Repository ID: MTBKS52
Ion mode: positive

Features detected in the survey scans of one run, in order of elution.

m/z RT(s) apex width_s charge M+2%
182.969 701 1.9e1 8 - -
619.279 701 7.1e0 5 - -
538.307 701 3.1e0 4 - -
240.109 701 3.0e0 4 - -
213.901 701 3.0e0 7 - -
142.992 701 9.9e0 4 - -
114.017 701 6.1e0 3 - -
507.281 702 1.4e1 6 - -
112.954 702 7.3e0 7 - -
149.026 702 4.1e0 8 - -
100.510 702 3.7e1 33 - -
139.991 703 3.4e1 5 - -
169.984 703 9.2e0 4 - -
102.515 703 4.1e0 4 - -
187.964 703 2.6e0 5 - -
145.954 703 1.1e1 4 - -
417.252 704 6.1e0 5 - -
124.968 704 5.1e0 4 - -
140.992 705 1.9e1 4 - -
101.511 705 8.1e0 3 - -
226.940 705 4.1e0 6 - -
563.245 705 2.0e0 4 - -
182.983 706 2.6e1 8 - -
115.968 706 2.5e1 10 - -
102.129 706 7.1e0 3 - -
113.521 706 5.1e0 10 - -
241.892 706 2.1e1 17 - -
116.974 706 3.0e0 7 - -
112.519 707 1.6e1 10 - -
153.985 707 9.1e0 3 - -
185.989 707 3.0e0 3 - -
100.963 708 3.0e0 6 - -
174.960 708 3.0e0 4 - -
279.235 708 2.1e1 5 - -
100.009 708 9.1e0 4 - -
114.978 708 6.1e0 5 - -
186.961 709 2.9e1 3 - -
102.134 709 7.1e0 7 - -
284.918 709 6.3e0 3 - -
100.769 709 2.0e0 4 - -
